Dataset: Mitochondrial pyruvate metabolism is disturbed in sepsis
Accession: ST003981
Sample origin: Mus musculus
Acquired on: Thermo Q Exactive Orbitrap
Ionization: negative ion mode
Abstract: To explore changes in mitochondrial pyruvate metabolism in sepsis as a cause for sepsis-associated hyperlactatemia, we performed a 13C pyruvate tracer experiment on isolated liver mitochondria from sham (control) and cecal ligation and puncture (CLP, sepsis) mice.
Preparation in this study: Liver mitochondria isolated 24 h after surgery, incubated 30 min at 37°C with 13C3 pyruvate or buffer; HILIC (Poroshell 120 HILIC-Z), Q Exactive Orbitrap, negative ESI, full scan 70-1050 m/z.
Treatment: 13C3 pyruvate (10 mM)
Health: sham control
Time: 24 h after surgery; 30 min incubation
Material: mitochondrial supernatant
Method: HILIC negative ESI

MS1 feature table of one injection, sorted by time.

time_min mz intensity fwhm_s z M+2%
34.51 210.999 4.4e5 45 - -
34.52 240.121 3.9e5 19 - -
34.53 127.001 9.7e6 3 - -
34.53 218.986 3.5e5 10 - -
34.53 176.983 3.4e5 13 - -
34.54 181.009 2.7e6 15 - -
34.54 112.986 9.7e5 40 - -
34.54 169.012 7.5e5 21 - -
34.54 183.027 6.0e5 19 - -
34.54 204.970 5.1e5 10 - -
34.54 166.994 5.1e5 13 - -
34.54 195.025 3.1e5 14 - -
34.55 171.027 5.1e5 18 - -
34.55 267.045 3.2e5 16 - -
34.57 169.048 3.8e6 27 - -
34.57 251.050 1.2e6 20 - -
34.57 246.980 1.0e6 10 - -
34.57 235.017 8.3e5 10 - -
34.57 116.972 7.5e5 25 - -
34.57 157.012 6.2e5 22 - -
34.57 288.988 4.7e5 7 - -
34.57 221.001 4.1e5 11 - -
34.57 328.983 4.0e5 7 - -
34.57 212.080 3.9e5 11 - -
34.57 275.009 3.9e5 9 - -
34.58 263.011 5.0e6 14 1 -
34.58 303.003 1.6e6 7 1 -
34.58 277.027 1.6e6 11 1 -
34.58 248.996 1.2e6 10 - -
34.58 185.043 1.1e6 20 - -
34.58 317.019 8.5e5 7 - -
34.58 143.991 4.7e5 25 - -
34.58 128.005 3.9e5 30 - -
34.58 291.042 3.5e5 7 - -
34.58 118.969 3.1e5 19 - -
34.59 330.998 1.5e6 11 - -
34.59 155.033 4.5e5 23 - -
34.60 385.006 6.4e5 8 - -
34.60 583.022 3.4e5 8 - -
34.61 127.001 1.1e7 3 - -
34.61 413.001 5.9e5 11 - -
34.61 373.045 3.1e5 9 - -
34.62 345.013 5.1e6 13 1 2
34.62 333.052 9.3e5 16 - -
34.62 359.029 6.0e5 9 - -
34.62 403.020 4.7e5 10 - -
34.62 443.012 4.0e5 7 - -
34.63 427.018 2.3e6 13 1 -
34.63 485.023 9.9e5 12 1 -
34.63 509.022 7.1e5 12 1 -
34.63 415.056 6.0e5 13 1 -
34.64 276.990 4.8e5 15 - -
34.64 358.993 4.0e5 14 - -
34.65 291.006 4.5e6 18 1 -
34.65 209.004 2.7e6 23 - -
34.65 567.027 8.4e5 12 1 -
34.65 649.030 5.1e5 11 - -
34.65 113.993 3.4e5 27 - -
34.65 731.032 3.1e5 12 - -
34.66 469.028 5.5e6 16 1 -
34.66 373.009 3.0e6 16 1 -
34.66 551.032 2.2e6 14 - -
34.66 455.012 1.4e6 14 - -
34.66 715.037 5.1e5 14 - -
34.66 497.060 4.7e5 12 - -
34.67 633.035 9.0e5 14 - -
34.68 142.020 7.3e6 26 - -
34.68 127.996 6.4e5 23 - -
34.71 307.025 3.9e5 18 - -
34.73 388.028 1.6e6 16 - -
34.73 552.035 3.6e5 14 - -
34.74 537.016 6.7e5 14 - -
34.74 619.019 3.6e5 13 - -
34.76 212.070 3.6e5 13 - -
34.79 87.045 1.1e7 3 - -
34.80 130.944 7.8e6 3 1 -
34.81 87.045 1.0e7 2 - -
34.82 212.080 3.3e5 54 - -
34.84 402.999 4.1e5 18 - -
34.87 130.944 8.5e6 6 - -
34.89 299.005 1.3e6 5 - -
34.89 320.995 6.0e5 20 - -
34.89 529.037 3.1e5 17 1 -
34.90 463.088 3.1e5 16 - -
34.93 460.072 3.9e5 19 - -
34.94 299.004 2.0e6 3 - -
34.95 365.030 1.9e6 16 1 15
34.95 447.034 8.6e5 18 1 16
34.95 284.028 5.2e5 18 - -
34.96 462.088 1.3e6 16 - -
34.96 203.029 3.9e5 21 - -
34.96 351.014 3.4e5 15 - -
34.97 463.011 3.6e5 20 - -
34.98 156.991 2.1e6 45 - -
34.98 285.025 7.4e5 19 1 -
34.98 147.030 3.2e5 39 - -
34.99 187.010 1.5e6 21 - -
34.99 174.002 5.1e5 17 - -
35.00 283.027 5.1e6 19 - -
35.00 173.104 4.3e5 27 - -
